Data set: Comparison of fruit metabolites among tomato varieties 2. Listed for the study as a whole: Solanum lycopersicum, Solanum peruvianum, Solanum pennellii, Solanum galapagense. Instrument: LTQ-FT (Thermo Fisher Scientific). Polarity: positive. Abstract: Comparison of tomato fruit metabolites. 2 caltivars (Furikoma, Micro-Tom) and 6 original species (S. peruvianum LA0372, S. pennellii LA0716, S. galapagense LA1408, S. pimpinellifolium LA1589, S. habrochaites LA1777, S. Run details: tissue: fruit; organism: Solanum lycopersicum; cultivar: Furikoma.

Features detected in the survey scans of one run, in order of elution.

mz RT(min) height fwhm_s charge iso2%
237.188 40.04 7.2e3 26 - -
783.592 40.07 1.1e4 19 - -
810.885 40.07 1.1e4 20 - -
782.552 40.11 4.0e4 34 - -
266.233 40.11 3.3e4 25 - -
756.560 40.11 1.1e4 23 - -
143.118 40.11 9.9e3 27 - -
1118.689 40.11 8.7e3 50 - -
339.346 40.14 1.1e4 14 - -
271.188 40.14 8.7e3 22 - -
609.292 40.17 4.0e4 540 - -
249.207 40.17 2.2e4 13 - -
756.574 40.17 1.7e4 76 - -
760.514 40.17 9.2e3 23 - -
746.500 40.17 9.0e3 27 - -
768.557 40.17 7.9e3 29 - -
266.233 40.20 3.0e4 16 - -
198.185 40.20 9.0e3 18 - -
610.213 40.20 7.9e3 34 - -
610.308 40.20 5.6e3 20 - -
540.939 40.23 1.4e4 32 - -
784.594 40.23 1.1e4 39 - -
546.280 40.23 9.1e3 23 - -
380.042 40.23 8.6e3 23 - -
382.030 40.26 1.5e4 71 - -
345.282 40.26 9.3e3 21 - -
540.956 40.26 8.8e3 36 - -
781.541 40.26 7.1e3 29 - -
339.341 40.26 4.7e3 12 - -
249.206 40.29 2.7e4 25 - -
309.998 40.29 1.9e4 22 - -
934.650 40.29 1.6e4 107 - -
142.098 40.29 1.6e4 16 - -
609.312 40.29 8.3e3 32 - -
379.043 40.29 7.6e3 80 - -
783.591 40.32 1.0e4 44 - -
339.346 40.35 1.7e4 11 - -
610.296 40.35 1.2e4 62 - -
143.118 40.35 9.8e3 19 - -
1102.667 40.35 4.4e3 14 - -
480.310 40.38 1.0e4 9 - -
811.607 40.38 8.5e3 126 - -
541.275 40.38 8.0e3 41 - -
787.590 40.38 5.5e3 25 - -
540.604 40.41 1.7e4 44 - -
697.484 40.41 1.1e4 11 - -
1118.766 40.41 6.6e3 11 - -
253.086 40.44 1.2e4 90 - -
239.212 40.44 1.1e4 60 - -
1132.742 40.44 8.5e3 23 - -
249.206 40.47 2.5e4 41 - -
311.995 40.47 7.0e3 48 - -
773.593 40.47 6.2e3 23 - -
782.588 40.49 1.9e4 19 - -
198.186 40.49 5.7e3 12 - -
935.652 40.52 1.1e4 37 - -
1253.536 40.55 7.2e3 29 - -
810.451 40.55 6.3e3 27 - -
381.036 40.58 2.4e4 30 - -
782.553 40.64 3.9e4 79 - -
673.483 40.64 1.7e4 125 - -
545.945 40.64 1.3e4 9 3 -
239.212 40.64 1.1e4 61 - -
1119.691 40.64 9.7e3 25 - -
1101.661 40.64 9.7e3 28 1 -
1123.643 40.64 9.5e3 30 - -
494.325 40.64 9.4e3 11 - -
271.188 40.64 7.9e3 11 - -
755.571 40.67 3.1e4 154 - -
266.233 40.67 2.8e4 28 - -
142.098 40.67 1.8e4 9 - -
818.415 40.67 1.6e4 35 - -
1120.736 40.67 1.2e4 54 - -
917.623 40.70 2.5e4 154 - -
811.403 40.70 1.0e4 41 - -
780.519 40.70 6.3e3 16 - -
1139.614 40.70 4.8e3 14 - -
760.515 40.73 8.4e3 52 - -
142.098 40.82 1.8e4 7 - -
379.040 40.85 5.8e4 7 - -
309.998 40.85 1.9e4 53 - -
593.516 40.85 1.6e4 112 - -
541.283 40.88 3.4e4 338 - -
783.553 40.88 1.5e4 36 - -
376.050 40.88 6.1e3 50 - -
541.617 40.94 1.3e4 31 - -
224.186 40.94 1.1e4 39 - -
695.467 40.99 1.5e4 109 - -
339.346 41.02 3.7e4 35 - -
782.588 41.02 1.7e4 36 - -
545.945 41.02 9.7e3 23 - -
1139.615 41.02 5.9e3 16 - -
714.507 41.02 5.7e3 39 - -
755.553 41.02 5.6e3 14 - -
249.206 41.05 2.5e4 5 - -
818.918 41.08 1.2e4 51 - -
1253.531 41.08 7.2e3 19 - -
551.353 41.11 1.4e4 24 - -
1125.691 41.11 1.2e4 65 - -
379.043 41.11 8.9e3 16 - -
